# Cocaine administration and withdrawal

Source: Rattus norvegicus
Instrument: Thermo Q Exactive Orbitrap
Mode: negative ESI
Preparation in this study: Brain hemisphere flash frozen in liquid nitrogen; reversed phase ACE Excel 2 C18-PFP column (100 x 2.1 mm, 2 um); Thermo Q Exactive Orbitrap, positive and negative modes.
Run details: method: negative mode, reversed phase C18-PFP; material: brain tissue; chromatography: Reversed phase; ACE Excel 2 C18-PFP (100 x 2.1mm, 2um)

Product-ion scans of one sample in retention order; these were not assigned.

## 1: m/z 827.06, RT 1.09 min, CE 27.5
strong (>30%): 323.10 502.86 586.90 665.00
medium (5-30%): 545.25 604.80 707.26 749.12 767.06
weak (<5%): 341.05 443.12 766.46 809.19

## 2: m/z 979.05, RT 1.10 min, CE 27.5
strong (>30%): 827.04
medium (5-30%): 323.19 665.00 749.22 766.95
weak (<5%): 502.92 587.15 707.39

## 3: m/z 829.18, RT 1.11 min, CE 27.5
strong (>30%): 323.12 502.95 504.00 665.05 666.04
medium (5-30%): 324.08 340.94 341.99 424.91 545.19 546.28 587.02 588.14 604.96 606.00 707.16 708.19 749.18 750.19 767.13 768.14
weak (<5%): 810.15

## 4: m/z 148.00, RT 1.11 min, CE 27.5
strong (>30%): 100.03 147.83
medium (5-30%): 129.03
weak (<5%): 85.19 101.07 120.16 126.57

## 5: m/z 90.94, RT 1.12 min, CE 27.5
strong (>30%): 90.94
medium (5-30%): 58.96 70.86
weak (<5%): 88.89

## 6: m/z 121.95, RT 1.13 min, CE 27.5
strong (>30%): 121.94
medium (5-30%): 78.02
weak (<5%): 76.98

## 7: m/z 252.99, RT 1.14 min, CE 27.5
strong (>30%): 121.00

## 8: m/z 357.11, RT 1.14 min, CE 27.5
strong (>30%): 277.11
medium (5-30%): 278.16

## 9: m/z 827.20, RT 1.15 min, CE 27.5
strong (>30%): 503.02 665.01 748.97
medium (5-30%): 341.16 383.19 443.00 485.07 586.91 707.32 766.98
weak (<5%): 605.02

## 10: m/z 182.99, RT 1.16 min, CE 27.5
strong (>30%): 165.02

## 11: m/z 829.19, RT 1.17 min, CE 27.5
strong (>30%): 502.98 503.93 665.03 666.07
medium (5-30%): 323.11 324.14 341.04 545.11 586.94 588.03 604.87 605.85 708.21 749.27 750.09 766.94 767.99
weak (<5%): 342.00 383.20 442.97 443.71 485.04 546.26 707.39

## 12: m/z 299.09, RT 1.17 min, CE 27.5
strong (>30%): 166.94

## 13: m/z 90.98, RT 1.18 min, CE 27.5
strong (>30%): 91.02
medium (5-30%): 58.98 70.97 88.93

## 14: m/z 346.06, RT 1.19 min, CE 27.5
strong (>30%): 210.89

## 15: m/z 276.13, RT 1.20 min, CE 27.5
strong (>30%): 101.01 160.91 186.03
medium (5-30%): 113.95 144.99 216.15 258.01
weak (<5%): 142.97 156.15 257.07

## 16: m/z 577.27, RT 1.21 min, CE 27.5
strong (>30%): 383.16 397.12
medium (5-30%): 179.05 220.93 341.03 384.18 398.18 407.10 414.36 415.21 425.17 443.00 485.16
weak (<5%): 280.52 323.30 486.13 487.07 515.22

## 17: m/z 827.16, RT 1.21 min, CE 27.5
strong (>30%): 503.23 665.00 749.03
medium (5-30%): 341.10 383.23 442.96 485.11 502.62 545.28 587.16 604.88 707.24 767.09

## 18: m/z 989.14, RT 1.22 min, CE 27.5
strong (>30%): 665.02 826.99
medium (5-30%): 323.08 502.64 503.25 545.30 587.06 707.31 749.15 767.01 869.38 910.89 929.01
weak (<5%): 604.71

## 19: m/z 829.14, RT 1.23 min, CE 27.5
strong (>30%): 503.01 504.06 665.10 666.05
medium (5-30%): 340.98 442.85 485.17 586.94 588.06 604.92 605.94 707.21 708.28 749.07 750.07 766.99 768.02
weak (<5%): 342.11 383.22 545.19 546.25

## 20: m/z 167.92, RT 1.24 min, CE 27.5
strong (>30%): 123.86 147.98
weak (<5%): 168.00

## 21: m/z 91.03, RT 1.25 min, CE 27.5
strong (>30%): 90.93
medium (5-30%): 58.98 70.81
weak (<5%): 88.85

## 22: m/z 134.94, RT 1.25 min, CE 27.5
strong (>30%): 134.99
weak (<5%): 90.91 91.94

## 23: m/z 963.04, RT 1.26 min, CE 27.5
strong (>30%): 681.11 766.87 807.31 826.73 827.38 903.30
medium (5-30%): 356.08 605.25 639.00 748.24 789.29 793.09 801.12 815.07 843.40 874.86 882.15 884.52 915.87 926.29 945.31

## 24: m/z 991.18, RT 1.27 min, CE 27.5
strong (>30%): 485.15 486.15 666.03 827.13 828.11 912.13
medium (5-30%): 383.16 604.99 606.06 665.00 708.26 749.12 750.07 767.99 870.26 911.29 930.02
weak (<5%): 323.08 707.24 766.98 829.02

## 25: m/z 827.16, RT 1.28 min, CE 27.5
strong (>30%): 485.27 503.09 545.17 665.04 749.18 809.04
medium (5-30%): 340.81 383.23 442.89 574.92 587.00 605.02 647.29 707.26 766.98

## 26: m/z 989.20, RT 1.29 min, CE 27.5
strong (>30%): 485.13 665.03 827.07
medium (5-30%): 383.20 605.07 707.28 749.00 766.91 869.28 911.16 929.05
weak (<5%): 503.09

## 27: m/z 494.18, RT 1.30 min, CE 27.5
strong (>30%): 160.97 413.16 434.21 455.20 464.07 485.28
medium (5-30%): 301.93 333.22 383.16 449.37 450.27 476.23
weak (<5%): 373.99 448.62

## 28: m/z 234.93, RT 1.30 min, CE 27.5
strong (>30%): 190.90

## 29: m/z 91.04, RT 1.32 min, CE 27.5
strong (>30%): 90.95
medium (5-30%): 58.98 70.86
weak (<5%): 88.85

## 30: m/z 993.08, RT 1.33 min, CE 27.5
strong (>30%): 665.22 666.28 667.07 668.10 828.18 829.09 830.14 913.14
medium (5-30%): 485.24 486.18 487.25 488.21 503.14 504.15 505.01 604.94 606.09 607.03 608.06 750.06 751.04 752.11 769.07 827.01 871.37 914.12 931.05 931.99
